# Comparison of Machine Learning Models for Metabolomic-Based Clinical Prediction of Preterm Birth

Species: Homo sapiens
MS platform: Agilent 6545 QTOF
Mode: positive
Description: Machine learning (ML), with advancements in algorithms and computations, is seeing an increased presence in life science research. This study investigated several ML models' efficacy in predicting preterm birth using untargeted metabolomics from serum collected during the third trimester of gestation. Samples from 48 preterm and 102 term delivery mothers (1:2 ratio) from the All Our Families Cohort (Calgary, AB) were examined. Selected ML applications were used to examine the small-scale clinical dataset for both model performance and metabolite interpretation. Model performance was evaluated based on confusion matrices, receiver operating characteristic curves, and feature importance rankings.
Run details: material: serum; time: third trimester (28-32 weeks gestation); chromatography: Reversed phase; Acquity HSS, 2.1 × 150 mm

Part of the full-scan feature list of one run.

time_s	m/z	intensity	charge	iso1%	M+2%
446	230.144	3.1e3	2	38	-
446	388.087	2.6e3	1	16	-
446	319.082	1.7e3	-	-	-
446	475.256	1.5e3	1	27	-
446	257.106	1.4e3	-	-	-
446	512.203	1.4e3	-	-	-
446	243.941	1.1e3	-	-	-
446	191.996	9.7e2	-	-	-
446	606.239	8.7e2	-	-	-
446	511.232	8.1e2	-	-	-
446	401.219	7.5e2	1	42	-
446	456.074	7.3e2	-	-	-
446	574.173	6.2e2	-	-	-
446	277.920	6.0e2	-	-	-
447	240.129	2.8e3	2	30	-
447	365.124	1.8e3	1	16	42
447	321.084	8.5e2	-	-	-
447	260.931	8.1e2	-	-	-
447	376.183	6.6e2	-	-	-
447	350.217	1.2e3	2	38	-
447	276.156	4.0e3	1	14	-
447	57.069	2.1e3	-	-	-
447	366.181	1.1e3	-	-	-
447	371.142	6.2e2	-	-	-
448	481.239	7.8e2	-	-	-
448	150.072	3.3e3	2	15	-
448	349.157	2.1e3	1	23	-
448	185.154	8.4e2	-	-	-
448	351.212	8.0e2	-	-	-
448	304.151	7.8e2	-	-	-
448	387.233	6.4e2	-	-	-
449	172.028	2.4e3	-	-	-
449	245.115	1.8e3	-	-	-
449	112.990	8.7e2	-	-	-
449	129.057	7.3e2	-	-	-
449	369.223	2.0e3	1	22	-
449	281.135	1.9e3	1	19	-
449	289.140	1.6e3	-	-	-
449	318.075	1.6e3	-	-	-
449	290.268	1.2e3	-	-	-
449	310.200	7.9e2	-	-	-
449	361.197	7.7e2	-	-	-
449	392.728	8.1e2	-	-	-
449	385.182	6.9e2	-	-	-
449	355.171	6.7e2	-	-	-
450	303.156	2.0e3	-	-	-
450	279.156	1.7e3	-	-	-
450	235.130	1.2e3	-	-	-
450	175.080	1.2e3	-	-	-
450	345.206	7.6e2	-	-	-
450	313.197	3.8e3	1	15	-
450	259.129	1.7e3	-	-	-
450	313.096	9.2e2	-	-	-
450	359.202	8.4e2	-	-	-
450	353.155	8.1e2	-	-	-
450	293.135	3.6e3	1	17	-
450	365.155	1.5e3	1	19	-
450	151.148	6.8e2	-	-	-
450	305.135	5.9e2	-	-	-
451	263.161	4.6e3	1	14	-
451	293.171	2.9e3	1	17	-
451	315.177	7.4e2	-	-	-
451	343.206	6.9e2	-	-	-
451	236.134	6.6e2	-	-	-
451	233.151	6.0e2	-	-	-
451	311.145	1.7e3	1	18	-
451	261.169	1.4e3	-	-	-
451	261.145	1.1e3	-	-	-
451	403.229	8.6e2	-	-	-
451	229.143	7.8e2	-	-	-
451	243.158	2.4e3	-	-	-
451	277.140	2.3e3	1	16	-
452	163.112	2.4e3	-	-	-
452	179.104	7.1e2	-	-	-
452	233.106	1.9e3	1	21	-
452	217.119	1.7e3	-	-	-
452	211.130	1.7e3	-	-	-
452	295.187	2.3e3	-	-	-
453	295.150	1.6e3	-	-	-
453	484.794	1.1e3	-	-	-
453	396.741	7.9e2	-	-	-
454	440.266	2.2e3	1	18	-
454	506.305	1.9e3	-	-	-
454	528.820	9.1e2	-	-	-
454	309.145	2.4e3	1	18	-
454	550.331	1.1e3	2	60	-
454	769.490	6.7e2	1	53	-
454	244.263	6.7e2	-	-	-
454	272.258	6.5e2	-	-	-
454	462.279	2.4e3	-	-	-
454	418.252	2.2e3	2	39	-
454	572.344	9.6e2	-	-	-
455	259.093	2.7e3	-	-	-
455	528.318	1.4e3	1	25	-
455	447.255	7.0e2	-	-	-
455	594.357	6.6e2	-	-	-
455	484.292	2.1e3	1	22	-
455	396.239	1.8e3	-	-	-
455	440.767	1.1e3	-	-	-
455	219.135	9.6e2	-	-	-
455	725.463	8.9e2	-	-	-
455	506.806	8.2e2	2	46	-
455	681.437	1.0e3	-	-	-
455	572.846	7.4e2	-	-	-
456	302.214	2.7e3	1	18	-
456	462.780	1.2e3	-	-	-
456	374.226	9.2e2	-	-	-
456	637.411	7.5e2	1	41	-
456	199.132	8.9e2	-	-	-
456	405.250	8.7e2	-	-	-
457	148.562	1.1e3	-	-	-
457	255.090	6.0e2	-	-	-
457	239.125	2.8e3	1	14	-
457	239.161	6.1e2	-	-	-
457	332.182	1.6e3	-	-	-
457	289.176	1.3e3	1	22	-
458	147.030	9.0e2	-	-	-
458	301.139	6.6e2	-	-	-
458	185.153	6.6e2	-	-	-
459	245.096	1.7e3	-	-	-
459	369.225	1.4e3	-	-	-
459	367.171	1.4e3	-	-	-
459	213.095	8.1e2	-	-	-
459	421.182	3.1e3	1	19	-
459	132.004	1.8e3	-	-	-
459	133.557	7.6e2	-	-	-
460	172.169	7.9e2	-	-	-
460	288.289	9.6e2	-	-	-
460	505.333	8.0e2	-	-	-
460	491.281	6.1e2	-	-	-
461	244.263	1.6e3	-	-	-
461	349.161	8.9e2	-	-	-
461	249.109	8.4e2	-	-	-
461	277.140	3.8e3	1	15	-
461	186.091	6.4e2	-	-	-
461	98.096	1.9e3	-	-	-
461	307.150	1.4e3	-	-	-
461	267.156	1.0e3	-	-	-
462	315.215	3.4e3	1	18	-
462	206.118	1.8e3	-	-	-
462	316.187	6.5e2	-	-	-
463	289.141	1.6e3	1	17	-
463	203.104	1.6e3	-	-	-
463	181.122	9.7e2	-	-	-
463	343.295	9.1e2	-	-	-
463	519.291	2.2e3	1	25	-
463	268.187	1.7e3	-	-	-
463	163.038	7.1e2	-	-	-
463	231.062	1.7e3	-	-	-
463	274.022	6.5e2	-	-	-
464	228.196	4.8e3	1	14	-
464	253.140	2.4e3	1	15	-
464	288.645	1.4e3	-	-	-
464	395.202	1.0e3	1	24	-
464	541.272	9.6e2	1	41	-
464	303.267	7.7e2	-	-	-
464	241.177	6.2e2	-	-	-
464	297.130	1.2e3	-	-	-
464	383.166	6.3e2	-	-	-
464	423.197	1.4e3	1	21	-
464	397.182	8.1e2	-	-	-
465	289.200	3.2e3	1	15	-
465	164.077	8.8e2	-	-	-
465	162.128	1.3e3	-	-	-
465	333.164	1.2e3	-	-	-
465	304.283	3.7e3	1	19	-
465	271.189	3.2e3	1	19	-
465	180.101	8.4e2	-	-	-
466	184.591	1.3e3	-	-	-
466	441.208	9.5e2	-	-	-
466	383.203	6.2e2	-	-	-
467	329.194	9.6e2	-	-	-
467	347.145	6.4e2	-	-	-
467	302.268	1.1e3	-	-	-
468	363.213	2.3e3	1	28	-
468	484.258	1.7e3	-	-	-
469	89.507	2.4e3	-	-	-
469	281.172	2.0e3	1	19	-
469	394.219	1.4e3	-	-	-
469	263.161	2.5e3	-	-	-
469	172.169	1.4e3	-	-	-
469	283.150	1.1e3	-	-	-
470	68.993	1.7e3	-	-	-
470	242.284	6.8e2	-	-	-
470	313.161	1.0e3	-	-	-
470	405.187	1.0e3	-	-	-
471	244.263	1.5e3	-	-	-
471	180.136	2.0e3	-	-	-
471	251.124	1.6e3	-	-	-
471	391.207	1.4e3	1	26	-
471	351.213	6.9e2	-	-	-
472	250.113	1.5e3	2	35	-
472	461.272	7.7e2	-	-	-
472	253.177	3.6e3	1	18	-
472	209.114	1.2e3	-	-	-
472	443.262	6.7e2	-	-	-
472	247.166	1.1e3	-	-	-
472	345.202	8.4e2	-	-	-
473	423.197	1.1e3	-	-	-
473	81.520	9.4e2	-	-	-
473	228.268	4.3e3	1	14	-
473	304.284	2.4e3	1	16	-
473	411.197	1.9e3	1	20	-
473	293.135	9.4e2	-	-	-
473	601.365	8.5e2	2	69	-
473	200.164	7.6e2	-	-	-
473	286.273	1.2e3	1	25	-
473	623.390	9.1e2	-	-	-
474	337.161	1.0e3	-	-	-
474	223.063	7.9e2	-	-	-
474	403.265	4.5e3	1	20	-
474	579.364	1.5e3	1	28	-
474	61.007	9.6e2	-	-	-
474	344.182	7.4e2	-	-	-
475	491.314	3.4e3	1	21	-
475	322.200	2.4e3	1	20	-
475	535.339	2.3e3	-	-	-
475	579.853	6.7e2	-	-	-
476	295.151	1.8e3	-	-	-
476	557.339	1.4e3	2	51	-
476	535.827	8.1e2	-	-	-
476	447.290	4.3e3	1	19	-
476	583.253	2.8e3	1	29	-
476	235.130	1.2e3	-	-	-
477	633.254	1.5e3	1	33	-
477	175.024	1.0e3	-	-	-
477	171.026	9.3e2	-	-	-
477	151.511	6.5e2	-	-	-
477	304.001	6.0e2	-	-	-
477	150.016	3.0e3	-	-	-
477	309.166	2.1e3	1	18	-
477	162.038	1.4e3	2	26	-
477	158.519	1.4e3	-	-	-
477	491.801	9.0e2	-	-	-
477	219.047	3.3e3	1	14	-
477	347.040	2.9e3	2	32	-
477	178.013	2.6e3	2	22	-
477	179.014	2.5e3	2	25	-
477	315.212	1.9e3	1	22	-
477	180.963	1.8e3	-	-	-
477	129.001	1.4e3	-	-	-
477	413.136	1.4e3	-	-	-
477	150.513	1.1e3	-	-	-
477	259.533	8.9e2	-	-	-
477	319.989	8.7e2	-	-	-
477	236.073	8.0e2	-	-	-
477	239.020	7.4e2	-	-	-
477	125.005	6.3e2	-	-	-
477	266.519	6.0e2	-	-	-
478	302.999	2.5e3	-	-	-
478	459.068	1.5e3	1	20	-
478	302.268	1.2e3	-	-	-
478	359.239	1.9e3	1	21	-
478	180.012	1.0e3	-	-	-
478	513.313	1.7e3	2	58	-
479	469.286	1.7e3	1	21	-
479	367.210	1.5e3	1	20	-
479	292.188	7.4e2	-	-	-
479	425.260	1.4e3	-	-	-
479	323.181	9.0e2	-	-	-
480	225.195	2.5e3	1	16	-
480	385.221	2.3e3	1	24	-
480	247.177	1.3e3	-	-	-
480	212.088	1.1e3	-	-	-
480	469.788	9.2e2	-	-	-
480	178.123	1.3e3	-	-	-
480	379.208	1.1e3	-	-	-
480	289.176	8.1e2	-	-	-
480	301.252	6.4e2	-	-	-
480	286.273	3.2e3	1	20	-
480	172.169	2.7e3	1	11	-
481	205.120	1.1e3	-	-	-
481	425.762	6.2e2	-	-	-
481	249.145	2.5e3	-	-	-
481	294.203	9.6e2	-	-	-
481	447.775	8.4e2	-	-	-
482	255.159	2.3e3	1	14	-
482	273.145	1.2e3	-	-	-
482	333.166	9.1e2	-	-	-
482	299.122	6.1e2	-	-	-
482	251.161	1.3e3	-	-	-
482	281.135	6.1e2	-	-	-
482	265.104	2.0e3	1	14	-
483	84.959	1.5e3	-	-	-
483	369.187	8.7e2	-	-	-
484	397.182	7.3e2	-	-	-
484	265.140	1.2e3	-	-	-
485	247.130	1.4e3	-	-	-
485	223.130	8.0e2	-	-	-
485	275.184	6.0e2	-	-	-
485	289.140	2.8e3	1	18	-
485	209.153	1.1e3	-	-	-
485	261.109	9.2e2	-	-	-
485	403.255	9.1e2	-	-	-
485	332.182	8.6e2	-	-	-
486	353.192	2.3e3	1	16	-
486	307.187	3.5e3	1	21	-
486	373.272	1.8e3	1	30	-
486	311.182	1.4e3	1	29	-
486	244.637	7.5e2	-	-	-
487	178.123	3.1e3	1	12	-
487	355.261	1.7e3	1	23	-
487	431.275	1.1e3	-	-	-
487	461.270	7.6e2	-	-	-
487	359.181	6.4e2	-	-	-
487	403.244	8.0e2	-	-	-
487	254.084	6.4e2	-	-	-
488	425.213	3.1e3	1	17	-
488	265.103	3.3e3	1	11	-
488	156.578	6.2e2	-	-	-
489	325.161	1.1e3	-	-	-
489	299.145	7.3e2	-	-	-
489	417.244	7.1e2	-	-	-
489	347.217	6.5e2	-	-	-
489	271.130	8.3e2	-	-	-
489	286.273	1.4e3	-	-	-
489	305.171	9.1e2	-	-	-
490	233.114	2.0e3	-	-	-
491	337.161	1.0e3	-	-	-
491	140.068	1.0e3	-	-	-
491	157.083	8.6e2	-	-	-
491	299.182	4.8e3	1	14	-
491	257.070	8.1e2	-	-	-
491	383.171	7.9e2	-	-	-
492	125.986	3.1e3	-	-	-
492	302.304	1.7e3	1	22	-
492	285.065	1.2e3	-	-	-
492	373.218	7.4e2	-	-	-
492	224.095	7.2e2	-	-	-
492	230.113	6.1e2	-	-	-
492	472.301	3.4e3	1	24	-
492	414.298	1.4e3	1	31	-
492	142.976	1.4e3	-	-	-
492	307.150	1.2e3	-	-	-
492	379.207	1.2e3	-	-	-
492	327.190	7.6e2	-	-	-
492	432.309	1.2e3	-	-	-
493	450.320	1.6e3	1	30	-
493	353.156	1.0e3	-	-	-
493	219.135	9.9e2	-	-	-
493	179.143	1.3e3	-	-	-
493	630.385	7.0e2	-	-	-
493	347.266	6.7e2	-	-	-
493	299.145	4.1e3	1	14	-
493	255.099	9.5e2	-	-	-
494	233.150	2.9e3	1	15	-
494	265.176	1.1e3	-	-	-
494	330.244	6.6e2	-	-	-
494	309.129	2.3e3	1	23	-
494	586.360	1.1e3	-	-	-
494	264.096	6.5e2	-	-	-
494	248.162	6.4e2	-	-	-
495	240.120	1.5e3	-	-	-
495	275.123	1.4e3	-	-	-
495	213.148	1.3e3	-	-	-
495	418.252	6.2e2	-	-	-
495	253.140	2.2e3	1	15	-
495	176.142	1.7e3	-	-	-
495	343.207	1.1e3	-	-	-
495	363.176	9.3e2	-	-	-
495	199.169	6.4e2	-	-	-
495	155.570	1.3e3	-	-	-
495	586.861	6.7e2	-	-	-
496	387.179	2.2e3	1	24	-
496	323.145	6.0e2	-	-	-
496	404.205	1.7e3	1	23	-
496	432.236	1.6e3	1	27	-
496	425.134	1.4e3	1	27	-
496	189.090	1.1e3	-	-	-
496	608.372	1.0e3	2	53	-
497	335.181	3.3e3	1	18	-
497	207.135	1.8e3	1	17	-
497	564.347	1.2e3	2	56	-
497	349.161	1.2e3	-	-	-
497	405.187	6.9e2	-	-	-
497	295.150	1.1e3	-	-	-
497	291.205	6.0e2	-	-	-
498	520.822	8.1e2	2	33	-
498	285.205	4.1e3	1	14	-
498	303.216	3.9e3	1	13	-
498	191.598	1.6e3	2	23	-
498	262.177	1.5e3	-	-	-
498	347.180	1.3e3	1	22	-
498	259.130	1.2e3	-	-	-
498	542.333	1.4e3	2	60	-
498	396.239	9.4e2	-	-	-
498	171.085	8.8e2	-	-	-
499	341.168	8.1e2	-	-	-
499	379.171	7.5e2	-	-	-
499	329.207	6.2e2	-	-	-
500	105.561	5.9e2	-	-	-
500	128.951	1.6e3	-	-	-
500	520.320	1.4e3	-	-	-
500	126.075	7.2e2	-	-	-
501	158.962	4.5e3	-	-	-
501	637.411	1.7e3	-	-	-
501	393.187	9.6e2	-	-	-
501	374.226	7.5e2	-	-	-
501	160.956	6.9e2	-	-	-
501	498.809	6.3e2	-	-	-
